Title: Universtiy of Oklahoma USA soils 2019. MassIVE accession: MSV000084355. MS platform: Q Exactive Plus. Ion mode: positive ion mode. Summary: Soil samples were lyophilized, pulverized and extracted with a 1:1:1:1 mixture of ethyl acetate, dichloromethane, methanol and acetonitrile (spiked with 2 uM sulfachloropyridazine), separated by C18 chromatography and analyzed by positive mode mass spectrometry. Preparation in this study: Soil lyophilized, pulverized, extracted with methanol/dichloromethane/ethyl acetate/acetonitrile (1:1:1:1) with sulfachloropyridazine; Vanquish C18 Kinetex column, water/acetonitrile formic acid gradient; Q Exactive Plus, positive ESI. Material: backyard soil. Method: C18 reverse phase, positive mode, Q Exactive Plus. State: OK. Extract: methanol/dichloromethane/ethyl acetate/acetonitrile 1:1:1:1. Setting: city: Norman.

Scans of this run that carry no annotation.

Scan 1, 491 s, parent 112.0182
m/z | 相対強度
59.9309 | 2
70.0659 | 5
77.0133 | 2
79.9974 | 2
84.0812 | 2
88.0047 | 7
89.0023 | 100
95.0245 | 2
98.0076 | 65
100.0139 | 3
101.0115 | 3
107.0130 | 2
112.0181 | 35

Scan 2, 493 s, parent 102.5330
m/z | 相対強度
56.9655 | 100
70.0131 | 11
79.0184 | 34
88.0237 | 19

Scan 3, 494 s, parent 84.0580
m/z | 相対強度
56.0502 | 58
58.9857 | 3
67.0551 | 3
84.0560 | 100

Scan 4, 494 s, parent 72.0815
m/z | 相対強度
53.0395 | 1
55.0186 | 5
55.0550 | 44
56.0502 | 2
57.0580 | 11
72.0814 | 100

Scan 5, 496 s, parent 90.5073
m/z | 相対強度
53.7126 | 5
71.5302 | 6
71.5336 | 10
72.0813 | 100

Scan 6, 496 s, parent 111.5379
m/z | 相対強度
70.0292 | 3
70.0657 | 7
74.9979 | 3
78.9993 | 4
79.9971 | 5
80.0197 | 3
88.0047 | 100
89.0023 | 61
97.0098 | 48
98.0075 | 44
100.0116 | 6

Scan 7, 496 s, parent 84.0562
m/z | 相対強度
56.0502 | 53
79.8772 | 3
84.0560 | 100

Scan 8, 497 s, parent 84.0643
m/z | 相対強度
56.0502 | 100

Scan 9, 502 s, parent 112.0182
m/z | 相対強度
79.9969 | 3
88.0046 | 8
89.0023 | 100
97.0101 | 2
98.0076 | 61
100.0115 | 2
101.0111 | 5
107.0126 | 3
112.0181 | 28

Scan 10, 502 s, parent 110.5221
m/z | 相対強度
69.0453 | 11
70.0658 | 3
72.9378 | 3
77.9993 | 4
78.9993 | 6
87.0044 | 38
88.0046 | 100
93.0451 | 3
96.0097 | 6
97.0098 | 57
99.0132 | 4
106.0150 | 3

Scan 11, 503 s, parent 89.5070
m/z | 相対強度
61.0289 | 12
72.0449 | 9
72.0813 | 100
86.1008 | 6

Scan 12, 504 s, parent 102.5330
m/z | 相対強度
56.0253 | 2
56.9655 | 100
59.0610 | 3
60.0450 | 3
70.0131 | 15
74.0967 | 3
79.0183 | 39
88.0236 | 16

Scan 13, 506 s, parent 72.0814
m/z | 相対強度
55.0187 | 2
55.0550 | 36
57.0580 | 11
72.0813 | 100

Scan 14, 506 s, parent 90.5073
m/z | 相対強度
58.9718 | 4
70.0658 | 5
72.0813 | 100

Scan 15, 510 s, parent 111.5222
m/z | 相対強度
57.9355 | 2
70.0403 | 3
70.0657 | 14
78.9994 | 6
88.0046 | 100
89.0023 | 47
97.0098 | 58
98.0075 | 31
100.0138 | 6

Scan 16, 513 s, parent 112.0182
m/z | 相対強度
79.9972 | 6
88.0045 | 5
89.0023 | 100
98.0076 | 61
100.0120 | 2
101.0116 | 4
107.0128 | 5
112.0181 | 33

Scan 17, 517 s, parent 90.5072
m/z | 相対強度
72.0814 | 100
72.9520 | 5

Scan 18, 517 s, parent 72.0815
m/z | 相対強度
55.0185 | 3
55.0549 | 40
57.0581 | 10
68.3262 | 1
72.0814 | 100

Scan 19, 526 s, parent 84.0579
m/z | 相対強度
56.0502 | 45
57.0536 | 24
84.0560 | 100

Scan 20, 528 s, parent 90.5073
m/z | 相対強度
57.0291 | 3
62.9824 | 4
70.0657 | 6
72.0814 | 100

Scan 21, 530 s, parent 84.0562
m/z | 相対強度
51.9736 | 2
56.0502 | 44
57.0536 | 31
67.0551 | 3
84.0560 | 100

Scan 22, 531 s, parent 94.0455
m/z | 相対強度
50.0779 | 5
62.0246 | 10
71.0296 | 100
80.0348 | 13

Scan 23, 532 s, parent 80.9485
m/z | 相対強度
54.0346 | 100
71.8753 | 6
79.0545 | 7
80.9483 | 20

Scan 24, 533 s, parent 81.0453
m/z | 相対強度
54.0346 | 100
79.0549 | 8
81.0452 | 82

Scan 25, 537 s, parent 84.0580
m/z | 相対強度
56.0502 | 53
57.0535 | 28
67.0550 | 2
84.0560 | 100

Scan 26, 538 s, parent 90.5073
m/z | 相対強度
70.0658 | 7
72.0813 | 100

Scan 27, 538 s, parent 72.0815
m/z | 相対強度
53.0393 | 2
55.0185 | 2
55.0550 | 40
56.0502 | 1
57.0580 | 12
66.9289 | 1
72.0814 | 100

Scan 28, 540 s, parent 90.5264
m/z | 相対強度
60.0934 | 4
71.6083 | 7
71.6115 | 5
72.0814 | 100
83.2550 | 5

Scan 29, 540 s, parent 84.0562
m/z | 相対強度
56.0502 | 47
57.0536 | 39
84.0560 | 100

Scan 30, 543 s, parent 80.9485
m/z | 相対強度
53.9980 | 3
54.0346 | 100
79.0547 | 4
80.9485 | 13

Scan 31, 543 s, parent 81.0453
m/z | 相対強度
53.9982 | 2
54.0346 | 100
71.9028 | 2
79.0547 | 4
81.0452 | 67

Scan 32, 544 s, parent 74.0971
m/z | 相対強度
56.0502 | 11
57.0342 | 2
57.0707 | 3
74.0970 | 100

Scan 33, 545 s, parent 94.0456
m/z | 相対強度
53.0395 | 10
61.9162 | 8
62.0244 | 9
71.0296 | 100

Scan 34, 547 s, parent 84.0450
m/z | 相対強度
56.0502 | 35
57.0535 | 32
76.9779 | 1
84.0449 | 100

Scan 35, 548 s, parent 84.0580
m/z | 相対強度
56.0502 | 64
57.0536 | 87
67.0294 | 2
67.0550 | 2
70.9797 | 3
84.0561 | 100

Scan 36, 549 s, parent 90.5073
m/z | 相対強度
62.9826 | 4
72.0452 | 6
72.0813 | 100
72.9540 | 8

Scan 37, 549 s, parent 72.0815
m/z | 相対強度
53.0393 | 2
54.0347 | 1
55.0187 | 1
55.0550 | 35
56.0503 | 2
57.0581 | 12
72.0814 | 100

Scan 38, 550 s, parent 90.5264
m/z | 相対強度
72.0814 | 100
73.0845 | 6
80.0281 | 7
81.9613 | 6

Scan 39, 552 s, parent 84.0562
m/z | 相対強度
56.0502 | 77
57.0475 | 15
57.0536 | 100
67.0298 | 2
67.0548 | 2
84.0562 | 98

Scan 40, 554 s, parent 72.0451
m/z | 相対強度
53.0393 | 3
55.0186 | 6
55.0550 | 100
56.0502 | 3
57.0580 | 36
70.0658 | 2
72.0450 | 40

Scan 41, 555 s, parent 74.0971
m/z | 相対強度
56.0502 | 17
57.0342 | 1
57.0706 | 3
74.0970 | 100

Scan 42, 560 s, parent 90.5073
m/z | 相対強度
70.0653 | 6
72.0452 | 8
72.0813 | 100

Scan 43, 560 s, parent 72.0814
m/z | 相対強度
53.0394 | 1
54.0347 | 1
55.0186 | 3
55.0550 | 40
56.0501 | 1
57.0580 | 12
72.0813 | 100

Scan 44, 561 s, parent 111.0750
m/z | 相対強度
57.9354 | 3
68.0502 | 2
69.0453 | 3
70.0657 | 16
78.9993 | 4
88.0047 | 100
97.0099 | 59
100.0130 | 3
106.0151 | 4
111.0750 | 9

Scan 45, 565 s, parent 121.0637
m/z | 相対強度
56.8928 | 3
81.0452 | 100
93.0452 | 3
121.0639 | 62

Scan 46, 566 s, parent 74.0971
m/z | 相対強度
56.0502 | 27
57.0342 | 2
57.0706 | 3
74.0970 | 100

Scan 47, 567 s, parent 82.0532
m/z | 相対強度
54.0346 | 35
55.0380 | 73
56.0503 | 24
67.0297 | 72
67.0423 | 27
82.0531 | 100

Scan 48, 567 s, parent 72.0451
m/z | 相対強度
53.0392 | 3
54.0345 | 2
55.0186 | 7
55.0550 | 100
56.0501 | 5
57.0580 | 30
72.0450 | 47

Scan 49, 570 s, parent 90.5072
m/z | 相対強度
60.0452 | 4
70.0656 | 6
72.0448 | 20
72.0814 | 100

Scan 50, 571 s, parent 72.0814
m/z | 相対強度
53.0393 | 1
54.0345 | 2
55.0186 | 4
55.0550 | 40
56.0501 | 2
57.0580 | 13
72.0813 | 100

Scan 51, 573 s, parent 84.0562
m/z | 相対強度
56.0502 | 57
57.0535 | 100
67.0548 | 2
84.0562 | 51
